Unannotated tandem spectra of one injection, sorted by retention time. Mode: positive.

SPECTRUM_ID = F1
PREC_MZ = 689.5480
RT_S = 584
184.070 ; intensité 100
546.516 ; intensité 49
547.465 ; intensité 38
547.518 ; intensité 18
548.468 ; intensité 10
185.073 ; intensité 6
549.476 ; intensité 3

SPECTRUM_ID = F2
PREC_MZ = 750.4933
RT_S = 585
184.070 ; intensité 100
146.980 ; intensité 30
750.494 ; intensité 18
567.430 ; intensité 18
691.419 ; intensité 15
545.449 ; intensité 7
568.432 ; intensité 6
692.422 ; intensité 5
86.096 ; intensité 4
185.074 ; intensité 4

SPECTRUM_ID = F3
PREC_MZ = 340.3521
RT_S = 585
340.351 ; intensité 100
184.070 ; intensité 12
102.090 ; intensité 6
88.076 ; intensité 6
130.121 ; intensité 3

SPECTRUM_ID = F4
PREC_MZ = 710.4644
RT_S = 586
572.533 ; intensité 100
164.006 ; intensité 60
569.446 ; intensité 38
710.464 ; intensité 38
547.465 ; intensité 37
120.965 ; intensité 27
528.468 ; intensité 27
573.534 ; intensité 25
184.070 ; intensité 23
652.461 ; intensité 20
667.422 ; intensité 16
146.980 ; intensité 15
570.448 ; intensité 14
548.465 ; intensité 10
653.455 ; intensité 9
568.495 ; intensité 8
668.425 ; intensité 8
529.468 ; intensité 8
666.475 ; intensité 7
571.458 ; intensité 6
651.427 ; intensité 6
653.406 ; intensité 5
145.996 ; intensité 4
505.453 ; intensité 4
86.096 ; intensité 4
109.099 ; intensité 3
554.521 ; intensité 3
574.540 ; intensité 3

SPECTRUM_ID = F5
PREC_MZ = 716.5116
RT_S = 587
184.070 ; intensité 100
572.531 ; intensité 55
573.536 ; intensité 29
577.510 ; intensité 8
716.505 ; intensité 7
185.073 ; intensité 5
574.542 ; intensité 5
578.512 ; intensité 3

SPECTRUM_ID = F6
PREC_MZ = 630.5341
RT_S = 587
630.534 ; intensité 100
628.519 ; intensité 61
627.528 ; intensité 3

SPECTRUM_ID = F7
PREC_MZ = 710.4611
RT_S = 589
572.532 ; intensité 100
164.006 ; intensité 96
710.465 ; intensité 65
569.445 ; intensité 59
547.464 ; intensité 45
120.965 ; intensité 38
667.419 ; intensité 38
528.470 ; intensité 38
573.535 ; intensité 33
652.456 ; intensité 31
570.449 ; intensité 25
184.070 ; intensité 22
548.469 ; intensité 20
668.423 ; intensité 19
146.979 ; intensité 19
573.479 ; intensité 12
653.461 ; intensité 12
651.421 ; intensité 10
568.498 ; intensité 8
145.995 ; intensité 8
439.210 ; intensité 7
653.414 ; intensité 7
529.469 ; intensité 6
165.008 ; intensité 6
95.084 ; intensité 5
505.449 ; intensité 5
571.456 ; intensité 5
211.205 ; intensité 5

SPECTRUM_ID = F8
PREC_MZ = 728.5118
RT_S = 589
184.070 ; intensité 100
666.473 ; intensité 19
542.482 ; intensité 16
725.546 ; intensité 13
146.979 ; intensité 12
667.477 ; intensité 11
728.511 ; intensité 7
726.550 ; intensité 6
543.484 ; intensité 5
185.073 ; intensité 4
86.097 ; intensité 3

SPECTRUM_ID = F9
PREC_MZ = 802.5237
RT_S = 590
146.979 ; intensité 100
802.522 ; intensité 63
619.459 ; intensité 44
743.450 ; intensité 36
184.070 ; intensité 36
747.483 ; intensité 36
623.490 ; intensité 35
620.464 ; intensité 22
744.453 ; intensité 18
597.481 ; intensité 17
601.509 ; intensité 12
86.096 ; intensité 11
621.472 ; intensité 10
745.460 ; intensité 10
748.486 ; intensité 10
598.484 ; intensité 9
624.494 ; intensité 9
164.990 ; intensité 6
602.514 ; intensité 5
599.491 ; intensité 4
465.227 ; intensité 3
622.480 ; intensité 3

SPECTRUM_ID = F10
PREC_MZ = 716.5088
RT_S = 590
184.070 ; intensité 100
572.531 ; intensité 51
573.478 ; intensité 27
573.532 ; intensité 23
577.510 ; intensité 17
574.482 ; intensité 14
716.509 ; intensité 8
185.074 ; intensité 7
578.513 ; intensité 5
574.533 ; intensité 4
81.071 ; intensité 3

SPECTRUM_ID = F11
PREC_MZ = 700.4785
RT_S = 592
184.070 ; intensité 100
146.979 ; intensité 33
700.477 ; intensité 20
641.402 ; intensité 16
495.433 ; intensité 15
517.413 ; intensité 15
640.458 ; intensité 9
516.467 ; intensité 8
642.408 ; intensité 7
518.416 ; intensité 6
496.435 ; intensité 5
641.462 ; intensité 5
185.073 ; intensité 4
86.097 ; intensité 4
517.467 ; intensité 3

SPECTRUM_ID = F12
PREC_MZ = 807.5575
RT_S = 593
146.979 ; intensité 100
747.481 ; intensité 52
184.070 ; intensité 50
623.490 ; intensité 49
807.557 ; intensité 35
601.508 ; intensité 22
748.484 ; intensité 19
624.493 ; intensité 18
804.529 ; intensité 17
749.493 ; intensité 15
625.502 ; intensité 13
745.458 ; intensité 12
621.466 ; intensité 12
86.097 ; intensité 11
620.460 ; intensité 9
602.513 ; intensité 8
803.526 ; intensité 8
805.531 ; intensité 7
744.453 ; intensité 6
750.495 ; intensité 6
603.521 ; intensité 5
164.989 ; intensité 5
599.484 ; intensité 5
626.508 ; intensité 4
619.460 ; intensité 4
598.483 ; intensité 4
185.072 ; intensité 3
746.459 ; intensité 3

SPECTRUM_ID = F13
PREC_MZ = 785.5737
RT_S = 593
184.070 ; intensité 100
146.979 ; intensité 12
782.551 ; intensité 11
185.073 ; intensité 7
783.554 ; intensité 6
723.477 ; intensité 6
599.487 ; intensité 6
577.507 ; intensité 4

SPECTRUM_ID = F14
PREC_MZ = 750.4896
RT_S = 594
184.070 ; intensité 100
146.980 ; intensité 31
750.488 ; intensité 17
567.430 ; intensité 16
691.419 ; intensité 16
389.298 ; intensité 10
545.448 ; intensité 8
185.074 ; intensité 7
692.422 ; intensité 7
568.430 ; intensité 6
86.096 ; intensité 4
571.466 ; intensité 4
549.479 ; intensité 4
700.479 ; intensité 3

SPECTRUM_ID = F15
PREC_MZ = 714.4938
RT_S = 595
573.478 ; intensité 100
184.070 ; intensité 40
574.481 ; intensité 39
572.531 ; intensité 21
577.508 ; intensité 12
528.467 ; intensité 10
146.980 ; intensité 9
652.459 ; intensité 8
575.489 ; intensité 7
164.006 ; intensité 6
263.233 ; intensité 6
237.218 ; intensité 5
712.473 ; intensité 5
337.269 ; intensité 5
121.099 ; intensité 5
95.084 ; intensité 4
311.254 ; intensité 4
306.272 ; intensité 4
548.468 ; intensité 4
711.465 ; intensité 4
570.447 ; intensité 4
529.421 ; intensité 4
711.527 ; intensité 4
109.101 ; intensité 4
123.115 ; intensité 4
120.964 ; intensité 3
507.435 ; intensité 3
135.116 ; intensité 3

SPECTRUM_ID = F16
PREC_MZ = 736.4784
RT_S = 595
184.070 ; intensité 100
164.005 ; intensité 12
736.476 ; intensité 11
595.457 ; intensité 8
573.477 ; intensité 7
185.073 ; intensité 7
120.964 ; intensité 7
146.980 ; intensité 6
734.555 ; intensité 6
693.433 ; intensité 6
574.479 ; intensité 3
596.469 ; intensité 3

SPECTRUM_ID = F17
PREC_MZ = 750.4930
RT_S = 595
184.070 ; intensité 100
146.979 ; intensité 34
567.430 ; intensité 12
750.490 ; intensité 11
691.418 ; intensité 11
389.299 ; intensité 11
545.450 ; intensité 8
185.073 ; intensité 6
695.451 ; intensité 4
568.427 ; intensité 4
86.096 ; intensité 4
546.450 ; intensité 4
692.416 ; intensité 4
700.472 ; intensité 3

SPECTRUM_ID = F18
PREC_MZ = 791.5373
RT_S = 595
184.070 ; intensité 100
146.980 ; intensité 50
788.530 ; intensité 14
729.469 ; intensité 12
780.543 ; intensité 12
649.508 ; intensité 11
185.073 ; intensité 11
619.453 ; intensité 9
597.479 ; intensité 9
743.453 ; intensité 8
730.480 ; intensité 7
789.526 ; intensité 6
782.555 ; intensité 6
598.476 ; intensité 6
747.483 ; intensité 5
601.507 ; intensité 5
599.486 ; intensité 5
721.461 ; intensité 5
781.537 ; intensité 5
737.461 ; intensité 5
620.461 ; intensité 5
120.965 ; intensité 4
723.469 ; intensité 4
744.455 ; intensité 4
722.472 ; intensité 4
72.081 ; intensité 4
733.501 ; intensité 4
164.007 ; intensité 4

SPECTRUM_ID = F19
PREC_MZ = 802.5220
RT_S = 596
146.979 ; intensité 100
802.520 ; intensité 72
619.458 ; intensité 64
743.448 ; intensité 49
620.463 ; intensité 27
744.453 ; intensité 25
597.477 ; intensité 24
184.070 ; intensité 21
623.488 ; intensité 13
747.481 ; intensité 12
86.096 ; intensité 11
598.481 ; intensité 10
621.468 ; intensité 8
164.990 ; intensité 7
601.507 ; intensité 7
745.456 ; intensité 6
748.483 ; intensité 4
465.228 ; intensité 4
624.492 ; intensité 4
599.486 ; intensité 3
463.211 ; intensité 3

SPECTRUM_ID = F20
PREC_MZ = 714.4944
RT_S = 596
573.478 ; intensité 100
574.482 ; intensité 42
184.069 ; intensité 25
572.529 ; intensité 14
577.506 ; intensité 9
146.979 ; intensité 8
575.488 ; intensité 8
306.274 ; intensité 6
164.005 ; intensité 5
712.474 ; intensité 5
528.464 ; intensité 5
263.233 ; intensité 5
652.452 ; intensité 5
711.520 ; intensité 4
95.084 ; intensité 4
123.116 ; intensité 4
337.268 ; intensité 4
237.217 ; intensité 4
311.253 ; intensité 4
711.472 ; intensité 3

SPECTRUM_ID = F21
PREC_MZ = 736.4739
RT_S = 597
184.070 ; intensité 100
164.006 ; intensité 20
736.474 ; intensité 11
573.477 ; intensité 10
595.458 ; intensité 10
120.964 ; intensité 9
185.073 ; intensité 8
693.433 ; intensité 8
734.555 ; intensité 6
146.979 ; intensité 5
596.465 ; intensité 5
574.481 ; intensité 3
679.426 ; intensité 3
694.440 ; intensité 3

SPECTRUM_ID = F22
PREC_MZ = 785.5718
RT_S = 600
184.070 ; intensité 100
146.979 ; intensité 11
782.549 ; intensité 11
185.072 ; intensité 7
723.479 ; intensité 5
783.555 ; intensité 5
599.490 ; intensité 5
577.505 ; intensité 3
785.570 ; intensité 3

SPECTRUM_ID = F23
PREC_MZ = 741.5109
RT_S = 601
599.490 ; intensité 100
184.070 ; intensité 86
146.980 ; intensité 39
600.491 ; intensité 36
603.523 ; intensité 22
700.475 ; intensité 20
738.481 ; intensité 14
601.498 ; intensité 12
263.230 ; intensité 11
164.006 ; intensité 11
641.401 ; intensité 11
597.471 ; intensité 10
604.520 ; intensité 8
517.416 ; intensité 8
555.427 ; intensité 7
337.266 ; intensité 7
306.276 ; intensité 7
495.430 ; intensité 7
577.508 ; intensité 7
701.480 ; intensité 6
120.963 ; intensité 6
86.097 ; intensité 6
109.100 ; intensité 6
739.487 ; intensité 6
533.447 ; intensité 5
721.457 ; intensité 5
679.419 ; intensité 5
723.479 ; intensité 5

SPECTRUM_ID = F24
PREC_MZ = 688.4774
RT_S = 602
184.069 ; intensité 100
547.461 ; intensité 23
546.513 ; intensité 14
548.465 ; intensité 11
521.445 ; intensité 9
686.428 ; intensité 7
685.512 ; intensité 6
185.071 ; intensité 5
547.516 ; intensité 5
522.451 ; intensité 5
146.978 ; intensité 4
686.501 ; intensité 4
72.082 ; intensité 4
544.499 ; intensité 4
627.419 ; intensité 4
642.470 ; intensité 4
164.006 ; intensité 3
685.410 ; intensité 3

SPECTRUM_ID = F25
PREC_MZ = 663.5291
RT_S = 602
522.514 ; intensité 100
184.070 ; intensité 59
523.514 ; intensité 34
495.432 ; intensité 32
520.497 ; intensité 16
264.263 ; intensité 13
170.057 ; intensité 9
496.441 ; intensité 8
521.448 ; intensité 6
502.494 ; intensité 6
521.503 ; intensité 5
504.508 ; intensité 5
524.524 ; intensité 4
185.073 ; intensité 4
280.259 ; intensité 4

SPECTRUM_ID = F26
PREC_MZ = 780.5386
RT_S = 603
184.070 ; intensité 100
146.979 ; intensité 21
780.537 ; intensité 19
721.464 ; intensité 8
597.475 ; intensité 8
185.073 ; intensité 6
723.476 ; intensité 4
575.491 ; intensité 4
599.487 ; intensité 4
722.468 ; intensité 4
86.096 ; intensité 4
598.476 ; intensité 4

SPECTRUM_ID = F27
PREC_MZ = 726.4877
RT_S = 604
184.070 ; intensité 100
146.979 ; intensité 56
726.491 ; intensité 33
666.472 ; intensité 33
667.421 ; intensité 24
542.480 ; intensité 22
521.447 ; intensité 21
543.430 ; intensité 21
668.423 ; intensité 11
667.469 ; intensité 9
544.433 ; intensité 9
86.097 ; intensité 8
185.073 ; intensité 6
522.444 ; intensité 6
543.479 ; intensité 5
685.422 ; intensité 4
669.427 ; intensité 4
164.989 ; intensité 4
124.997 ; intensité 3
686.428 ; intensité 3

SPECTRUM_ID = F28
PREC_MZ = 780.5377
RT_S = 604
184.070 ; intensité 100
146.979 ; intensité 22
780.538 ; intensité 19
721.463 ; intensité 8
597.473 ; intensité 8
185.073 ; intensité 5
722.469 ; intensité 4
723.479 ; intensité 4
86.097 ; intensité 4
575.496 ; intensité 4
599.484 ; intensité 4
598.478 ; intensité 4

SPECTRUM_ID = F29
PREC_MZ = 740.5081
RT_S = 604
599.492 ; intensité 100
600.495 ; intensité 49
184.069 ; intensité 19
164.005 ; intensité 13
146.979 ; intensité 12
596.462 ; intensité 10
737.475 ; intensité 9
574.481 ; intensité 9
601.496 ; intensité 9
263.232 ; intensité 9
738.484 ; intensité 8
120.963 ; intensité 7
603.524 ; intensité 6
306.270 ; intensité 6
694.439 ; intensité 6
337.267 ; intensité 5
597.464 ; intensité 5
95.084 ; intensité 5
700.475 ; intensité 5
123.115 ; intensité 3
740.505 ; intensité 3
137.127 ; intensité 3
695.443 ; intensité 3

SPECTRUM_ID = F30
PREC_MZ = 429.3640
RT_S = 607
165.088 ; intensité 100
205.118 ; intensité 34
90.977 ; intensité 24
166.090 ; intensité 24
191.104 ; intensité 18
163.109 ; intensité 17
429.362 ; intensité 16
149.093 ; intensité 15
219.134 ; intensité 12
177.084 ; intensité 11
201.120 ; intensité 10
247.163 ; intensité 9
158.961 ; intensité 9
203.100 ; intensité 6
177.122 ; intensité 6
145.099 ; intensité 6
233.149 ; intensité 6
226.949 ; intensité 5

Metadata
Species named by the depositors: Mus musculus
Instrument: impact
Preparation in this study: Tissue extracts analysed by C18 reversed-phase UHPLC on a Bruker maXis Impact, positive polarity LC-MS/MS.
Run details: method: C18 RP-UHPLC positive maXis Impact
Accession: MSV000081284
